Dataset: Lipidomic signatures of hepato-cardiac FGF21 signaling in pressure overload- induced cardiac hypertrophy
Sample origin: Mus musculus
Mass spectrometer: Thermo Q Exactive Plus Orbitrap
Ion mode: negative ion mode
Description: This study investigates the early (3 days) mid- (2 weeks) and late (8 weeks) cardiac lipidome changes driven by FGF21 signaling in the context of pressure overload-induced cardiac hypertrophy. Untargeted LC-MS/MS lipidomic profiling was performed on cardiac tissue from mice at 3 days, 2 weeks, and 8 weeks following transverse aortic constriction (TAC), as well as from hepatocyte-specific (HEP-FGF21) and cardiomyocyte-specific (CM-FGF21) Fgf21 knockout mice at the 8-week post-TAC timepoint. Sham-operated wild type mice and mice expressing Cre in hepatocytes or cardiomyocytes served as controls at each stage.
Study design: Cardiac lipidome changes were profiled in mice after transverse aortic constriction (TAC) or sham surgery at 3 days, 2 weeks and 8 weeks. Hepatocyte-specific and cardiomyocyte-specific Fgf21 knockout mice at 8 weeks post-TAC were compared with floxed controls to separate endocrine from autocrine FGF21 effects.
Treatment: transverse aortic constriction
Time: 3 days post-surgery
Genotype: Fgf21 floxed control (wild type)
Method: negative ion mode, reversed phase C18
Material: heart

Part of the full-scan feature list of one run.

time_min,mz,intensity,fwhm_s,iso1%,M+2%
13.05,453.0184,7.3e4,274,-,-
13.05,820.6089,6.2e4,6,-,-
13.05,277.0108,6.0e4,15,-,-
13.05,1233.7356,5.9e4,8,-,-
13.05,411.0102,5.9e4,9,-,-
13.06,860.6307,2.2e5,11,-,-
13.06,279.0065,6.4e4,95,-,-
13.06,249.0156,6.3e4,184,-,-
13.07,1381.8579,1.8e5,5,77,45
13.07,435.0276,7.3e4,142,-,-
13.07,866.5924,7.0e4,8,-,-
13.07,445.0122,6.5e4,258,-,-
13.07,491.0340,5.9e4,18,-,-
13.09,803.6297,1.9e5,13,-,-
13.10,212.9972,9.3e4,19,-,-
13.10,842.5927,8.6e4,21,-,-
13.10,195.0066,6.2e4,30,-,-
13.10,350.9891,6.1e4,21,-,-
13.11,653.5484,2.5e5,4,-,-
13.11,1355.8428,2.2e5,4,75,-
13.11,790.5770,1.7e5,5,-,-
13.11,757.6134,1.4e5,5,64,-
13.11,469.0295,1.1e5,101,-,-
13.11,943.5008,8.6e4,3,-,-
13.11,766.5402,8.4e4,20,-,-
13.11,252.9906,7.1e4,290,-,-
13.11,804.5933,6.3e4,6,-,-
13.11,525.0557,6.1e4,8,-,-
13.12,807.6168,1.7e5,6,42,-
13.12,704.5456,1.7e5,3,-,-
13.12,834.6358,1.5e5,6,50,-
13.12,757.6272,1.1e5,6,-,-
13.12,920.6402,1.1e5,6,56,-
13.12,186.9978,1.1e5,229,-,-
13.14,688.5895,2.1e5,4,-,-
13.14,965.5761,1.8e5,6,-,-
13.14,626.5485,1.6e5,11,-,-
13.14,879.5967,1.3e5,26,36,-
13.14,677.5460,9.7e4,7,-,-
13.14,245.0042,8.7e4,8,-,-
13.14,919.5012,7.9e4,10,-,-
13.14,289.0118,7.4e4,37,-,-
13.14,385.0113,6.8e4,38,-,-
13.14,473.0050,6.5e4,200,-,-
13.16,857.6767,2.0e5,6,78,-
13.16,774.5456,1.6e5,15,51,-
13.16,885.6319,9.8e4,4,61,-
13.16,851.5649,9.6e4,25,-,-
13.16,230.9880,7.8e4,14,-,-
13.16,379.0204,7.0e4,38,-,-
13.16,547.0583,6.5e4,105,-,-
13.17,790.5406,2.1e5,27,-,-
13.17,159.8927,9.3e4,175,-,-
13.18,878.5932,2.4e5,29,-,-
13.18,754.5770,1.4e5,6,49,-
13.18,612.5574,1.1e5,3,-,-
13.18,361.0110,6.8e4,25,-,-
13.19,850.5614,1.7e5,26,-,-
13.19,790.5983,1.5e5,7,54,-
13.20,156.8936,9.7e4,79,-,-
13.20,199.8502,8.2e4,5,-,-
13.20,243.9530,6.5e4,3,-,-
13.22,740.5608,2.4e5,4,36,-
13.22,796.5887,2.0e5,5,55,-
13.22,854.5931,9.0e4,18,48,-
13.22,834.5306,8.4e4,31,-,-
13.23,681.5257,2.2e5,3,55,-
13.23,816.6136,1.9e5,9,-,-
13.23,511.0210,6.3e4,14,-,-
13.24,928.5183,2.2e5,4,58,-
13.24,878.5014,2.1e5,4,62,-
13.24,293.1763,1.6e5,29,-,-
13.24,473.2829,1.4e5,9,-,-
13.24,688.5886,1.3e5,3,-,-
13.24,869.6760,1.1e5,5,67,-
13.24,332.9983,1.1e5,5,-,-
13.24,977.5218,9.4e4,4,-,-
13.24,297.1629,8.1e4,25,-,-
13.24,948.4681,7.7e4,3,-,-
13.24,413.0260,7.6e4,33,-,-
13.24,477.0379,7.4e4,10,-,-
13.24,725.5420,7.4e4,14,-,-
13.24,908.6396,7.1e4,7,-,-
13.24,531.0269,6.4e4,74,-,-
13.24,657.0567,6.1e4,31,-,-
13.24,531.0099,6.0e4,6,-,-
13.25,870.5641,2.6e5,5,62,-
13.25,1263.8317,1.9e5,3,-,-
13.25,481.3326,1.8e5,7,37,-
13.25,900.5080,1.3e5,3,52,-
13.25,783.6284,7.5e4,5,-,-
13.25,766.5771,7.0e4,4,-,-
13.25,927.5065,7.0e4,4,-,-
13.25,559.0217,7.0e4,51,-,-
13.25,173.0808,6.9e4,16,-,-
13.25,627.0291,6.9e4,90,-,-
13.25,609.0384,6.8e4,40,-,-
13.25,661.0318,6.7e4,25,-,-
13.25,595.0227,6.3e4,61,-,-
13.25,693.0382,6.2e4,113,-,-
13.26,422.3283,9.9e4,8,-,-
13.26,634.5620,9.6e4,4,-,-
13.26,157.8997,7.5e4,16,-,-
13.26,180.9907,7.4e4,46,-,-
13.26,808.5860,7.3e4,4,-,-
13.26,399.0103,7.2e4,35,-,-
13.26,505.3331,6.9e4,22,-,-
13.26,161.8928,6.7e4,50,-,-
13.28,791.5437,1.2e5,29,-,-
13.28,212.9973,9.9e4,9,-,-
13.28,957.6373,9.5e4,8,-,-
13.28,941.4760,9.0e4,6,50,54
13.28,459.3275,8.5e4,28,-,-
13.28,559.0411,8.4e4,25,-,-
13.28,992.5906,7.5e4,7,-,-
13.28,399.0267,7.0e4,11,-,-
13.28,1100.4348,6.9e4,6,-,-
13.28,697.0502,6.2e4,9,-,-
13.29,832.5874,1.6e5,3,-,-
13.29,267.0064,9.1e4,69,-,-
13.29,631.5425,6.5e4,6,-,-
13.29,403.0022,6.2e4,20,-,-
13.29,507.0285,5.9e4,15,-,-
13.30,910.6561,8.4e4,13,-,-
13.30,1211.7522,8.1e4,8,65,-
13.30,195.0062,6.2e4,8,-,-
13.30,440.9989,6.2e4,24,-,-
13.31,1153.7680,6.5e4,3,-,-
13.32,770.5598,2.5e5,4,64,-
13.32,341.0045,1.3e5,101,-,-
13.32,612.5580,1.2e5,3,-,-
13.32,673.5748,9.1e4,4,-,-
13.32,1235.7511,8.0e4,10,97,-
13.32,220.8868,7.5e4,3,-,-
13.33,732.5565,1.1e5,4,-,-
13.33,774.5821,9.5e4,4,-,-
13.33,244.8971,8.9e4,6,-,-
13.33,256.9064,8.7e4,6,-,-
13.33,190.8583,8.3e4,5,-,-
13.35,198.8636,2.4e5,8,-,-
13.35,259.9011,1.7e5,8,-,-
13.35,218.9881,1.4e5,173,-,-
13.35,243.8992,1.4e5,5,-,-
13.35,215.8453,1.4e5,8,-,-
13.35,161.9124,1.2e5,8,-,-
13.35,245.0042,8.4e4,14,-,-
13.35,230.9880,7.8e4,13,-,-
13.35,712.5661,7.0e4,9,-,-
13.35,851.4754,6.1e4,4,-,-
13.37,199.8503,1.5e5,8,-,-
13.37,202.8564,1.3e5,8,-,-
13.37,301.9560,7.4e4,8,-,-
13.37,802.4714,6.3e4,3,-,-
13.38,401.8812,1.3e5,5,-,-
13.38,217.8777,8.3e4,5,-,-
13.38,277.8749,7.9e4,8,-,-
13.38,820.5875,2.2e5,5,53,-
13.38,814.6429,1.9e5,3,57,-
13.38,219.8323,1.3e5,8,-,-
13.38,243.9530,1.2e5,7,-,-
13.38,395.0154,6.6e4,42,-,-
13.40,676.5895,1.9e5,4,-,-
13.40,872.6847,1.7e5,3,-,-
13.40,828.4865,1.5e5,5,58,-
13.40,640.5448,1.4e5,3,-,-
13.40,308.9982,1.2e5,15,-,-
13.40,987.6649,7.7e4,3,-,-
13.40,876.4920,7.4e4,3,-,-
13.42,868.6448,2.4e5,5,72,-
13.42,796.5875,1.8e5,4,44,-
13.42,960.6462,1.7e5,3,-,-
13.42,877.4902,1.5e5,5,-,-
13.42,894.6613,1.4e5,6,55,-
13.42,819.6618,1.3e5,3,-,-
13.42,718.5613,1.2e5,6,-,-
13.42,872.6399,1.0e5,10,63,-
13.43,960.6705,1.4e5,4,55,-
13.43,696.5071,8.9e4,38,-,-
13.43,491.0340,6.4e4,67,-,-
13.43,521.0443,6.2e4,33,-,-
13.44,927.5060,2.6e5,3,45,22
13.44,1005.6067,2.3e5,6,-,-
13.44,781.5854,2.1e5,2,-,-
13.44,878.5024,2.0e5,4,73,-
13.44,926.5069,9.3e4,3,-,-
13.44,611.5647,9.2e4,7,-,-
13.44,481.0129,7.1e4,55,-,-
13.44,169.0858,7.1e4,37,-,-
13.44,467.0142,6.6e4,77,-,-
13.44,567.0282,6.1e4,156,-,-
13.44,359.0143,6.0e4,8,-,-
13.45,925.6635,2.2e5,5,47,-
13.45,704.5611,1.9e5,5,46,-
13.45,798.6594,1.9e5,4,-,-
13.45,633.5582,1.6e5,9,48,-
13.45,822.6036,1.2e5,5,-,-
13.45,830.6091,1.1e5,7,-,-
13.45,551.0335,8.6e4,73,-,-
13.45,222.8838,8.5e4,28,-,-
13.45,587.0148,7.5e4,9,-,-
13.45,413.0061,7.5e4,15,-,-
13.45,164.8943,7.4e4,17,-,-
13.45,244.9852,6.8e4,47,-,-
13.45,598.5170,6.2e4,8,-,-
13.47,797.6572,2.2e5,5,-,-
13.47,990.7105,1.8e5,3,66,-
13.47,323.0139,1.6e5,106,-,-
13.47,677.5455,9.5e4,8,-,-
13.47,809.5906,7.3e4,3,-,-
13.47,319.0391,6.8e4,52,-,-
13.47,467.0341,6.7e4,44,-,-
13.47,331.0030,6.2e4,82,-,-
13.48,583.5335,7.2e4,12,-,-
13.48,870.6585,7.1e4,11,-,-
13.49,626.5483,7.5e4,15,-,-
13.49,607.0407,6.0e4,32,-,-
13.51,863.6872,2.0e5,4,51,-
13.51,449.0235,8.1e4,43,-,-
13.51,236.9789,7.3e4,52,-,-
13.51,647.0530,7.1e4,50,-,-
13.51,245.0040,6.9e4,7,-,-
13.51,641.0447,6.6e4,80,-,-
13.52,381.0197,6.5e4,14,-,-
13.52,228.9916,6.0e4,15,-,-
13.52,918.6240,5.9e4,5,-,-
13.52,401.0427,5.9e4,31,-,-
13.53,844.6435,1.9e5,7,-,-
13.53,419.0330,1.2e5,68,-,-
13.53,164.9957,8.3e4,29,-,-
13.53,255.0262,7.9e4,55,-,-
13.53,363.0095,7.7e4,53,-,-
13.53,336.9934,7.7e4,32,-,-
13.53,485.0247,7.4e4,70,-,-
13.53,633.0372,7.4e4,66,-,-
13.53,397.0111,7.3e4,263,-,-
13.53,367.0042,6.9e4,26,-,-
13.53,513.0361,6.2e4,58,-,-
13.53,365.0048,6.2e4,19,-,-
13.53,557.0257,6.1e4,10,-,-
13.53,481.0300,6.1e4,112,-,-
13.53,623.0345,6.0e4,117,-,-
13.53,830.5929,5.9e4,6,-,-
13.54,226.9945,1.5e5,255,-,-
13.54,212.9971,1.0e5,3,-,-
13.54,368.9998,1.0e5,98,-,-
13.54,223.0194,8.9e4,29,-,-
13.54,340.8601,8.8e4,15,-,-
13.54,230.9867,7.9e4,17,-,-
13.54,539.0350,7.0e4,70,-,-
13.54,525.0561,6.8e4,22,-,-
13.54,605.0437,6.6e4,10,-,-
13.54,599.0348,6.3e4,73,-,-
13.54,651.0286,6.3e4,7,-,-
13.54,577.0493,6.1e4,24,-,-
13.55,1187.7520,2.4e5,9,72,36
13.55,204.9886,8.4e4,76,-,-
13.55,427.0214,8.0e4,34,-,-
13.55,665.0439,7.1e4,53,-,-
13.55,533.0061,6.5e4,21,-,-
13.55,248.9991,6.1e4,27,-,-
13.55,221.0242,5.9e4,97,-,-
13.57,903.5064,1.4e5,4,56,-
13.57,863.6496,1.2e5,7,-,-
13.57,883.6925,1.1e5,4,46,-
13.57,281.0057,6.9e4,37,-,-
13.57,929.5218,6.9e4,4,-,-
13.57,854.5027,6.9e4,3,-,-
13.57,1009.5696,6.9e4,6,-,-
13.57,974.6159,6.5e4,7,-,-
13.57,527.0520,6.1e4,17,-,-
13.58,816.5930,1.9e5,4,53,-
13.58,872.6181,1.6e5,4,-,-
13.58,769.6235,1.3e5,3,-,-
13.58,185.0021,6.7e4,86,-,-
13.58,493.0498,6.3e4,38,-,-
13.59,417.0173,8.8e4,70,-,-
13.59,601.0307,8.5e4,23,-,-
13.59,349.0136,6.6e4,31,-,-
13.60,743.6081,1.3e5,4,50,-
13.60,180.9883,1.2e5,91,-,-
13.60,212.9971,7.3e4,3,-,-
13.60,295.0014,7.3e4,22,-,-
13.60,399.0101,7.1e4,29,-,-
13.61,844.6084,2.5e5,13,55,-
13.61,355.0204,1.9e5,71,-,-
13.61,218.9879,1.3e5,9,-,-
13.61,936.6714,1.0e5,6,-,-
13.61,870.6242,7.7e4,17,-,-
13.61,537.0178,7.6e4,31,-,-
13.61,415.0017,7.2e4,23,-,-
13.61,271.0012,6.8e4,77,-,-
13.61,301.0118,6.6e4,22,-,-
13.63,174.9550,2.6e5,335,-,-
13.63,692.4934,2.3e5,3,-,-
13.63,291.0076,1.6e5,250,-,-
13.63,387.0268,1.2e5,128,-,-
13.63,192.9885,1.1e5,86,-,-
13.63,385.0113,7.2e4,54,-,-
13.63,169.0070,6.1e4,16,-,-
13.63,571.0411,6.1e4,70,-,-
13.65,750.5570,2.4e5,3,-,-
13.65,159.9775,2.1e5,60,-,-
13.65,592.5694,2.0e5,3,-,-
13.65,631.5448,1.4e5,6,-,-
13.65,212.9972,1.1e5,7,-,-
13.65,353.0047,9.0e4,121,-,-
13.65,533.0424,8.4e4,63,-,-
13.65,236.9953,7.4e4,31,-,-
13.65,207.0043,7.3e4,94,-,-
13.65,335.0142,7.1e4,43,-,-
13.65,894.6239,7.0e4,9,-,-
13.65,597.0554,6.8e4,40,-,-
13.65,545.0257,6.5e4,80,-,-
13.65,195.0065,6.5e4,54,-,-
13.65,607.0593,6.4e4,11,-,-
13.65,1213.7670,6.2e4,7,68,-
13.65,575.0343,5.9e4,6,-,-
13.65,409.0311,5.9e4,22,-,-
13.66,830.6095,9.9e4,3,-,-
13.66,194.9234,8.9e4,52,-,-
13.66,230.9883,8.6e4,61,-,-
13.66,910.6560,8.5e4,6,62,-
13.66,320.9983,7.2e4,84,-,-
13.66,563.0333,6.9e4,57,-,-
13.66,277.0108,6.4e4,67,-,-
13.66,377.0250,6.3e4,26,-,-
13.66,920.5177,6.2e4,3,-,-
13.66,657.0568,6.2e4,49,-,-
13.67,921.5167,1.2e5,4,-,-
13.67,670.6003,1.0e5,4,-,-
13.67,871.6641,1.0e5,3,-,-
13.67,726.5815,8.7e4,9,-,-
13.67,161.9124,7.4e4,10,-,-
13.67,840.5746,6.1e4,5,-,-
13.67,549.0180,6.0e4,13,-,-
13.68,198.8635,2.4e5,10,-,-
13.68,682.5998,7.6e4,5,-,-
13.68,742.5768,6.6e4,7,-,-
13.68,872.5120,6.4e4,3,-,-
13.70,240.9903,6.3e4,71,-,-
13.70,819.6327,6.3e4,3,-,-
13.72,1383.8736,2.6e5,3,87,37
13.72,680.5759,2.1e5,4,-,-
13.72,912.6716,1.3e5,7,-,-
13.72,245.0036,7.3e4,9,-,-
13.72,190.9928,6.9e4,308,-,-
13.72,367.0204,6.3e4,87,-,-
13.72,513.0190,6.0e4,26,-,-
13.73,160.9726,2.0e5,42,-,-
13.73,618.5852,1.8e5,3,-,-
13.73,619.5882,1.3e5,3,-,-
13.73,162.9976,1.0e5,81,-,-
13.73,160.9784,6.5e4,11,-,-
13.73,274.9961,6.4e4,80,-,-
13.74,776.5725,2.6e5,4,43,-
13.74,618.5751,1.8e5,3,-,-
13.74,686.5771,9.4e4,3,-,-
13.74,257.0053,9.3e4,234,-,-
13.74,455.0142,8.7e4,77,-,-
13.74,289.0119,8.7e4,14,-,-
13.74,313.0122,6.8e4,29,-,-
13.75,358.9954,1.1e5,42,-,-
13.75,212.9971,8.7e4,3,-,-
13.75,224.9951,8.2e4,26,-,-
13.75,429.0173,6.7e4,12,-,-
13.75,359.0144,6.6e4,30,-,-
13.76,259.9010,1.8e5,10,-,-
13.76,217.8776,1.4e5,3,-,-
13.76,245.8946,1.4e5,5,-,-
13.76,202.8564,1.1e5,9,-,-
13.76,244.8970,1.1e5,3,-,-
13.76,1004.7277,9.8e4,3,-,-
13.76,190.8583,9.0e4,9,-,-
13.76,256.9064,7.9e4,9,-,-
13.76,463.0227,6.8e4,33,-,-
13.76,245.0041,6.3e4,7,-,-
13.76,948.6714,6.1e4,3,-,-
13.76,192.8554,6.0e4,7,-,-
13.77,243.9529,1.4e5,10,-,-
13.77,199.8502,1.3e5,9,-,-
13.77,907.6948,1.2e5,7,64,-
13.77,401.8815,9.3e4,7,-,-
13.77,413.0060,6.2e4,40,-,-
13.80,221.0037,6.4e4,60,-,-
13.82,993.6076,2.4e5,6,-,-
13.82,241.0103,1.7e5,232,-,-
13.82,785.6583,1.5e5,6,66,-
13.82,824.6161,1.1e5,8,-,-
13.82,782.6090,7.6e4,6,-,-
13.84,785.6457,2.1e5,6,52,-
13.84,212.9973,9.0e4,7,-,-
13.84,164.8943,7.2e4,21,-,-
13.84,848.6390,6.7e4,7,-,-
13.84,431.0329,6.0e4,28,-,-
13.85,695.5046,1.8e5,11,-,-
13.85,307.0024,6.6e4,13,-,-
13.87,766.5669,2.3e5,3,-,-
13.87,640.5895,1.6e5,3,48,-
13.87,161.8928,6.1e4,27,-,-
13.88,860.6181,1.2e5,3,61,-
